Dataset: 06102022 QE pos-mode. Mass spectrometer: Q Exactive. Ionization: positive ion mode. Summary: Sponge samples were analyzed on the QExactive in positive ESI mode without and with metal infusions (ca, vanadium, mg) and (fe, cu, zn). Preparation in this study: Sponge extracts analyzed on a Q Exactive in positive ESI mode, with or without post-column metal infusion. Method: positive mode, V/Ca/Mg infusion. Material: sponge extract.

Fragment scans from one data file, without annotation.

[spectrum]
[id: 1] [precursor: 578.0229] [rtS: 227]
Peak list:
131.0732,3.2%
158.0839,23.2%
207.9760,14.5%
209.9917,3.1%
237.0023,100.0%
286.9868,2.8%
467.9764,2.7%
478.9440,5.3%
495.9710,7.3%
496.9548,2.6%
513.9821,8.7%

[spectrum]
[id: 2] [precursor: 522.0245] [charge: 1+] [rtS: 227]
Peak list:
90.9768,11.1%
185.0189,3.4%
195.0023,2.2%
202.0475,2.5%
207.9761,3.5%
225.0371,2.3%
237.0019,3.1%
325.9890,2.2%
454.0372,100.0%
476.0193,83.6%
476.0891,2.9%
504.0271,2.4%

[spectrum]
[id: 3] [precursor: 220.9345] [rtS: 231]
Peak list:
82.0140,4.6%
87.0804,3.0%
90.9767,100.0%
100.0244,15.3%
118.0351,11.4%
136.0459,2.6%
174.9380,5.5%
179.9814,47.0%
192.9490,3.1%
197.9921,34.9%
202.9974,3.5%
216.0026,4.3%

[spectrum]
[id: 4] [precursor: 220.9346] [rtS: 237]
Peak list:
82.0139,5.2%
90.9767,100.0%
100.0244,15.8%
118.0351,11.4%
136.0457,2.6%
174.9381,4.5%
179.9814,49.3%
192.9485,4.3%
197.9921,40.7%
202.9977,4.0%
216.0021,5.4%

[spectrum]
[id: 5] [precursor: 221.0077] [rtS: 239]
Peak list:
82.0139,6.5%
90.9767,100.0%
100.0244,17.4%
118.0352,11.3%
136.0460,2.0%
174.9382,5.2%
179.9813,50.1%
192.9492,3.8%
197.9921,38.9%
202.9978,4.4%
216.0024,6.2%
221.0084,2.2%

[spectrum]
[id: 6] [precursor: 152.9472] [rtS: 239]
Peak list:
82.9334,3.2%
84.0115,11.9%
88.9903,12.1%
102.0220,47.8%
107.0010,22.3%
112.0064,15.3%
118.9548,3.0%
120.0327,6.9%
125.0116,2.0%
129.0206,3.0%
130.0170,100.0%
141.9706,2.1%
148.0273,8.6%

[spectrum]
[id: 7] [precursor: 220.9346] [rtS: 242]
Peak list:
82.0140,4.0%
90.9767,100.0%
100.0244,15.9%
118.0351,11.3%
136.0459,3.0%
174.9380,5.7%
179.9814,45.3%
192.9490,3.7%
197.9922,38.1%
202.9979,4.2%
216.0023,5.8%

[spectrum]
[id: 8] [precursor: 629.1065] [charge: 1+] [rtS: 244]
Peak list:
85.0397,3.5%
133.0288,5.1%
168.0657,55.6%
178.0500,15.2%
208.0611,2.3%
209.9739,6.5%
223.0715,100.0%
224.0750,3.7%
237.9929,2.8%
239.0004,12.9%
248.9851,5.1%
266.9948,2.6%
434.0538,7.5%
462.0481,6.7%

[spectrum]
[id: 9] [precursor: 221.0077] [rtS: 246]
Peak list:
82.0139,4.3%
90.9767,100.0%
100.0244,17.3%
118.0350,11.9%
136.0459,2.4%
174.9378,5.8%
179.9813,49.2%
192.9490,4.3%
197.9921,39.2%
202.9977,3.8%
216.0023,6.0%

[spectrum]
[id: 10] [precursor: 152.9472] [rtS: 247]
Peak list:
82.9334,2.5%
84.0115,12.7%
88.9903,10.7%
102.0221,49.9%
107.0010,22.7%
112.0064,17.0%
120.0327,7.8%
125.0117,2.2%
129.0206,2.7%
130.0170,100.0%
148.0275,8.3%

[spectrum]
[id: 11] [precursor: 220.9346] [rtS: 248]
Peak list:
82.0139,4.9%
90.9767,100.0%
100.0245,16.7%
118.0352,10.8%
136.0462,2.3%
174.9380,5.9%
179.9814,45.1%
192.9489,5.8%
197.9922,39.9%
202.9979,4.2%
216.0024,5.8%

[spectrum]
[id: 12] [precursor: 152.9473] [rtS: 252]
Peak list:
84.0115,11.3%
88.9904,9.7%
102.0221,48.9%
107.0010,23.1%
112.0064,15.6%
118.9547,2.2%
120.0327,8.2%
129.0206,2.1%
130.0171,100.0%
148.0275,8.1%

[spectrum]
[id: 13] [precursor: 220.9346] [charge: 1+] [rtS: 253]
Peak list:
82.0139,4.1%
90.9767,100.0%
100.0244,14.0%
118.0352,10.9%
174.9380,5.2%
179.9814,45.4%
192.9483,3.2%
197.9921,36.9%
202.9977,4.4%
216.0023,4.4%

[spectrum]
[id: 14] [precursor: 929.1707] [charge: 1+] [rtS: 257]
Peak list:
139.0393,5.2%
178.0501,100.0%
223.0715,7.8%
239.0004,6.0%
301.0711,5.5%
328.0814,26.8%
329.0897,6.8%
444.0378,40.7%
468.1290,80.2%
472.0327,8.8%
594.0703,7.7%
639.0939,15.2%
789.1233,21.4%
929.1676,5.7%

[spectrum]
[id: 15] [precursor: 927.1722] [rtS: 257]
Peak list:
139.0392,5.8%
178.0501,100.0%
207.9754,5.1%
223.0709,7.0%
237.0026,8.8%
301.0707,4.5%
328.0812,24.4%
329.0889,5.1%
442.0396,39.5%
468.1289,85.4%
470.0327,7.9%
592.0714,8.6%
637.0950,18.5%
787.1246,17.8%

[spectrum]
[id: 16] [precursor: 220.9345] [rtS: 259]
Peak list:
82.0140,4.2%
90.9767,100.0%
100.0244,14.0%
118.0351,11.1%
136.0461,2.1%
174.9381,5.1%
179.9814,43.6%
192.9484,4.0%
197.9921,33.2%
202.9979,3.8%
216.0023,5.2%

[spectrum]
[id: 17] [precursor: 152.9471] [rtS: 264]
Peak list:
82.9333,2.8%
84.0114,11.6%
88.9903,10.5%
102.0220,47.0%
107.0010,21.3%
112.0064,16.3%
120.0327,7.2%
125.0116,2.1%
129.0206,3.0%
130.0170,100.0%
148.0275,7.7%

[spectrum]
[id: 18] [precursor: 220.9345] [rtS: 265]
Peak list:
82.0140,4.2%
90.9767,100.0%
100.0244,15.7%
118.0351,11.3%
136.0459,3.0%
174.9378,6.5%
179.9813,45.6%
192.9483,4.5%
197.9921,37.9%
202.9976,4.1%
216.0021,6.5%

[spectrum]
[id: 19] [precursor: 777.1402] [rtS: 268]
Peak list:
178.0501,100.0%
237.0024,3.9%
318.0973,9.3%
373.1030,14.8%
442.0396,18.7%
470.0345,5.6%
582.0858,2.2%
610.0815,2.3%
637.0930,7.5%
777.1400,2.3%

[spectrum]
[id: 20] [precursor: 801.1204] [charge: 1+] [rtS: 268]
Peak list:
166.0496,6.4%
178.0500,15.6%
212.0079,15.5%
318.2656,5.0%
318.3027,7.9%
328.0825,3.5%
340.0791,7.4%
364.0132,3.3%
456.0349,8.6%
466.0202,8.3%
557.4705,3.1%
661.0739,46.8%
713.6338,4.7%
801.1198,100.0%

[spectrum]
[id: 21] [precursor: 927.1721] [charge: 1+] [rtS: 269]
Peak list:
178.0501,100.0%
206.0448,5.8%
237.0015,10.3%
263.0670,6.4%
283.0585,4.5%
328.0821,22.6%
329.0888,5.6%
442.0396,48.3%
468.1289,72.8%
470.0338,9.2%
592.0731,6.3%
637.0932,7.6%
787.1267,12.7%
927.1783,8.9%

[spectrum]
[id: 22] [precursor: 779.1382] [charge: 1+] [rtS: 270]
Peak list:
178.0500,100.0%
179.0535,3.3%
239.0001,3.8%
318.0972,9.9%
373.1029,14.3%
444.0377,18.6%
472.0328,5.2%
584.0849,2.2%
612.0809,2.4%
639.0916,8.8%
779.1402,2.5%

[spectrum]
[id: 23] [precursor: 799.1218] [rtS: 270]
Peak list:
178.0503,4.2%
200.0330,3.4%
212.0084,17.8%
289.1772,2.7%
295.7696,3.3%
340.0803,10.9%
454.0397,5.9%
464.0215,8.6%
499.9242,3.1%
659.0752,42.2%
661.0748,5.8%
799.1218,100.0%

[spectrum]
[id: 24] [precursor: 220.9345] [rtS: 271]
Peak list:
82.0140,3.8%
90.9767,100.0%
100.0244,15.8%
118.0351,10.3%
136.0461,2.7%
156.9279,2.1%
174.9382,4.8%
179.9814,44.2%
192.9492,4.4%
197.9921,36.7%
202.9979,4.5%
216.0027,5.0%

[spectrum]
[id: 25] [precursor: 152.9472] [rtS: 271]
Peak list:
82.9334,5.6%
84.0115,12.1%
88.9903,11.4%
102.0221,48.0%
107.0010,22.1%
112.0064,16.0%
118.9546,3.7%
120.0327,7.9%
129.0206,2.4%
130.0170,100.0%
141.9706,3.3%
147.9575,2.6%
148.0274,7.7%

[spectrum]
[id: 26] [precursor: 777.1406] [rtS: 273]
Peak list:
178.0501,100.0%
237.0023,3.8%
318.0974,9.9%
373.1032,14.0%
442.0396,18.0%
470.0346,5.0%
582.0897,2.4%
610.0860,2.4%
637.0925,8.5%

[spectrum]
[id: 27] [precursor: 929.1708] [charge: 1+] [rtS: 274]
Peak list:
178.0501,100.0%
206.0450,6.1%
239.0002,9.0%
263.0661,5.2%
328.0818,19.0%
329.0886,6.5%
444.0379,59.0%
468.1291,65.4%
469.1324,4.9%
472.0332,10.3%
594.0682,7.6%
639.0918,9.9%
789.1232,14.6%
929.1693,8.3%

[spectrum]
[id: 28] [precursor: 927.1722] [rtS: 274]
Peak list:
178.0501,100.0%
206.0451,4.8%
223.0715,4.8%
237.0025,10.7%
263.0663,7.6%
328.0820,23.5%
329.0885,4.8%
442.0397,58.8%
468.1286,72.5%
470.0368,9.6%
592.0684,8.1%
637.0945,7.5%
787.1258,19.0%
927.1711,10.5%

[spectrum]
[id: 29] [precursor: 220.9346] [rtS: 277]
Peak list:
82.0139,5.0%
90.9767,100.0%
100.0243,13.6%
118.0351,9.8%
136.0459,2.5%
174.9377,4.4%
179.9814,40.6%
192.9489,4.2%
197.9922,33.6%
202.9976,4.3%
216.0023,6.0%

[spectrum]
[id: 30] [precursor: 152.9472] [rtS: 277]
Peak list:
82.9334,3.5%
84.0115,12.1%
88.9903,11.2%
102.0220,51.0%
107.0010,23.1%
112.0064,15.8%
118.9546,3.4%
120.0328,8.6%
125.0117,2.1%
129.0204,2.7%
130.0170,100.0%
141.9707,2.1%
148.0275,8.0%

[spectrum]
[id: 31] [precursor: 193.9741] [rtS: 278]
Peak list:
82.9334,18.7%
102.0220,3.2%
112.0064,3.5%
118.9546,9.9%
119.9625,4.5%
124.9678,5.1%
130.0171,24.7%
135.0444,6.6%
141.9707,53.8%
142.9785,39.4%
147.9574,8.5%
152.9626,11.5%
156.9575,11.3%
170.9732,100.0%

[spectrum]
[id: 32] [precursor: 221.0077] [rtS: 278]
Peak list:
82.0141,4.0%
90.9767,100.0%
100.0244,16.0%
118.0352,12.4%
136.0461,2.5%
174.9379,5.7%
179.9814,41.0%
192.9489,4.3%
197.9922,35.3%
202.9974,4.3%
216.0023,5.0%

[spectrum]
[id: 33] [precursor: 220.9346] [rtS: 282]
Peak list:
82.0141,3.6%
90.9767,100.0%
100.0244,16.6%
118.0351,10.4%
136.0458,3.4%
174.9379,4.8%
179.9814,39.3%
192.9489,4.3%
197.9921,32.1%
202.9975,3.5%
216.0027,5.0%

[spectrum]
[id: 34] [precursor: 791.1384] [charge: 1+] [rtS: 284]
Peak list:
178.0501,14.1%
239.0007,2.9%
263.0657,2.6%
328.0816,5.4%
330.0974,100.0%
331.1008,4.5%
332.1035,3.2%
444.0379,18.9%
472.0356,5.0%
639.0934,7.6%
791.1430,4.3%

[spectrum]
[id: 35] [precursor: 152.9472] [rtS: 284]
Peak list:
82.9334,3.3%
84.0115,11.5%
88.9903,11.0%
102.0220,48.3%
107.0010,21.5%
112.0064,17.1%
120.0326,7.5%
129.0205,2.8%
130.0170,100.0%
148.0275,7.5%

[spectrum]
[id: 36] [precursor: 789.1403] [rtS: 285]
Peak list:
178.0501,13.6%
237.0025,3.5%
328.0818,7.3%
330.0974,100.0%
442.0396,19.9%
470.0340,5.1%
637.0945,6.9%
789.1396,3.5%

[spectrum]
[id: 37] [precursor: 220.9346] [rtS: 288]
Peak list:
82.0139,3.8%
90.9767,100.0%
100.0245,14.8%
118.0351,10.5%
136.0460,3.5%
174.9383,6.4%
179.9814,39.4%
192.9488,4.4%
197.9921,34.7%
202.9975,3.2%
216.0023,6.3%

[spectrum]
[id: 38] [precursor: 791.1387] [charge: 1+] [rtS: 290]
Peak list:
178.0501,15.6%
239.0006,2.5%
318.2639,2.1%
328.0802,5.7%
330.0974,100.0%
331.1010,4.3%
332.1033,3.4%
444.0385,19.9%
472.0312,4.9%
639.0920,7.7%

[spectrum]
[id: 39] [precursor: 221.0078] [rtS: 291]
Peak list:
82.0140,3.5%
90.9767,100.0%
100.0245,14.0%
118.0352,12.7%
136.0459,2.9%
174.9379,4.8%
179.9814,39.6%
192.9483,3.9%
197.9922,30.0%
202.9976,3.5%
216.0028,5.3%

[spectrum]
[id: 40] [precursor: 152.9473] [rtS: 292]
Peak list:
82.9334,3.0%
84.0115,12.6%
88.9903,10.0%
102.0220,49.7%
107.0010,22.6%
112.0064,15.4%
120.0327,7.7%
125.0116,2.3%
129.0206,3.0%
130.0170,100.0%
148.0275,8.5%

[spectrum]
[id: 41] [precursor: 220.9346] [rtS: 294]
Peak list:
82.0140,4.1%
90.9767,100.0%
100.0244,13.3%
118.0350,10.6%
136.0461,2.8%
174.9378,5.4%
179.9814,37.5%
192.9488,4.7%
197.9921,32.1%
202.9974,4.0%
216.0024,5.7%

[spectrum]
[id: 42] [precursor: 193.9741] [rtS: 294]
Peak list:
82.9334,16.9%
102.0218,3.2%
112.0064,4.8%
118.9546,10.4%
119.9625,3.9%
124.9679,4.4%
130.0170,32.5%
135.0444,7.7%
141.9707,48.9%
142.9785,38.7%
147.9574,7.7%
152.9627,11.3%
156.9575,10.1%
170.9732,100.0%

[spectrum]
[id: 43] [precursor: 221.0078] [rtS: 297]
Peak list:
82.0140,3.8%
90.9767,100.0%
100.0244,15.0%
118.0351,10.6%
136.0458,2.8%
174.9378,5.6%
179.9815,42.1%
192.9485,4.6%
197.9541,2.2%
197.9922,35.5%
202.9980,3.3%
216.0027,6.4%

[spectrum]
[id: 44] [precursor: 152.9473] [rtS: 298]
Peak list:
82.9335,2.2%
84.0115,11.8%
88.9903,11.3%
102.0221,51.1%
107.0010,21.1%
112.0064,16.7%
120.0327,7.5%
129.0207,2.6%
130.0171,100.0%
148.0275,8.6%

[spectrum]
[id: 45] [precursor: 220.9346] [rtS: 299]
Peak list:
82.0139,4.3%
90.9767,100.0%
100.0244,13.7%
118.0351,9.7%
136.0458,3.2%
174.9379,5.1%
179.9814,38.2%
192.9488,4.6%
197.9538,2.2%
197.9921,32.0%
202.9973,3.8%
216.0023,5.7%

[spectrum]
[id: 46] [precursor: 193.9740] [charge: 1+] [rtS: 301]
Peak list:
82.9334,18.1%
102.0219,6.5%
112.0064,7.0%
118.9547,9.4%
119.9625,4.1%
130.0170,49.6%
135.0443,10.3%
141.9707,53.0%
142.9785,42.9%
147.9574,8.8%
148.0275,5.0%
152.9625,10.2%
156.9576,10.4%
170.9731,100.0%

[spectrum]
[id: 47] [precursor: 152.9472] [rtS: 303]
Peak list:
84.0115,11.8%
88.9903,11.8%
102.0220,48.6%
107.0009,21.4%
112.0064,16.8%
120.0326,6.9%
125.0115,2.1%
129.0206,2.6%
130.0170,100.0%
148.0274,7.2%

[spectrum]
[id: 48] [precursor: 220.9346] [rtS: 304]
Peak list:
82.0138,3.4%
90.9767,100.0%
100.0244,14.1%
118.0351,9.7%
136.0458,3.2%
174.9381,5.5%
179.9814,38.6%
192.9489,4.3%
197.9920,33.9%
202.9984,3.3%
216.0024,5.7%

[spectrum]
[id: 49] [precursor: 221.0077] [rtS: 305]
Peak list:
82.0138,3.4%
90.9767,100.0%
100.0244,13.2%
118.0351,11.7%
136.0460,3.0%
174.9382,6.3%
179.9814,41.3%
192.9484,4.0%
197.9546,2.1%
197.9922,32.5%
202.9974,3.1%
216.0027,5.4%

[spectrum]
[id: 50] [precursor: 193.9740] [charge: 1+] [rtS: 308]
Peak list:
82.9334,18.4%
102.0221,6.7%
112.0063,6.7%
118.9545,9.8%
124.9675,4.6%
130.0170,51.9%
135.0443,10.9%
141.9706,52.0%
142.9785,39.5%
147.9574,8.8%
148.0273,4.3%
152.9625,10.1%
156.9573,10.7%
170.9731,100.0%

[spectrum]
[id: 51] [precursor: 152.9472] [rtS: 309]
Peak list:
84.0115,11.5%
88.9903,10.5%
102.0220,48.3%
107.0010,22.4%
112.0064,16.4%
120.0327,7.6%
125.0115,2.6%
129.0207,2.5%
130.0170,100.0%
148.0275,7.0%

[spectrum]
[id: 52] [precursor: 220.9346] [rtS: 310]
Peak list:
82.0140,3.3%
90.9767,100.0%
100.0245,13.0%
118.0351,10.8%
136.0464,2.5%
174.9379,5.8%
179.9814,38.8%
192.9482,4.3%
197.9922,32.4%
202.9975,2.8%
216.0019,4.5%

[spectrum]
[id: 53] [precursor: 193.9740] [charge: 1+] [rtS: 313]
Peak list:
82.9334,17.8%
102.0220,6.4%
112.0063,7.5%
118.9547,10.8%
130.0170,54.2%
135.0444,12.5%
141.9707,50.0%
142.9785,42.9%
147.9573,8.7%
148.0269,4.3%
152.9474,4.1%
152.9625,11.9%
156.9574,11.1%
170.9731,100.0%

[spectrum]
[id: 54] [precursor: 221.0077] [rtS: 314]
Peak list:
82.0139,4.6%
90.9767,100.0%
100.0244,12.6%
118.0351,11.6%
136.0460,2.9%
174.9385,5.8%
179.9814,38.6%
192.9486,3.5%
197.9921,33.1%
202.9973,3.5%
216.0030,4.8%

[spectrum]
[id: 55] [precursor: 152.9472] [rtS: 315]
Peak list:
84.0115,11.7%
88.9903,11.5%
102.0220,48.8%
107.0010,22.4%
112.0064,16.2%
120.0327,7.1%
129.0207,2.3%
130.0170,100.0%
148.0273,8.1%

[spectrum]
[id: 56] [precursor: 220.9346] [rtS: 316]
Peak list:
82.0139,3.7%
90.9767,100.0%
100.0244,12.3%
118.0350,11.6%
136.0453,3.0%
174.9380,5.2%
179.9813,38.3%
192.9484,4.0%
197.9920,33.5%
202.9977,3.5%
216.0026,5.5%

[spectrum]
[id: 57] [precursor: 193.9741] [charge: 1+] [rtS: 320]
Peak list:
82.9333,16.6%
102.0220,8.2%
112.0064,10.2%
118.9546,10.4%
119.9625,4.4%
130.0170,63.4%
135.0444,12.6%
141.9706,50.6%
142.9785,40.5%
147.9574,8.2%
148.0276,5.7%
152.9626,10.2%
156.9574,10.4%
170.9731,100.0%

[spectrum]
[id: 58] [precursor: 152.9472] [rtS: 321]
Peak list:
84.0115,10.8%
88.9903,10.6%
102.0220,47.2%
107.0010,22.2%
112.0064,15.3%
120.0327,8.0%
129.0206,2.4%
130.0170,100.0%
148.0275,8.6%

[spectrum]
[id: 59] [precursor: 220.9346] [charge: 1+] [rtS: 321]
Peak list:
82.0139,3.5%
90.9767,100.0%
100.0244,12.8%
118.0352,11.8%
174.9378,5.2%
179.9813,37.0%
192.9489,3.4%
197.9922,31.7%
202.9974,3.1%
216.0019,4.9%

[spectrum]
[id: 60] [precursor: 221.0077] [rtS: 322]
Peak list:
82.0139,3.3%
90.9767,100.0%
100.0245,12.9%
118.0351,9.5%
136.0459,2.5%
174.9382,6.1%
179.9813,36.6%
192.9483,3.3%
197.9921,29.5%
202.9974,3.2%
216.0023,4.7%
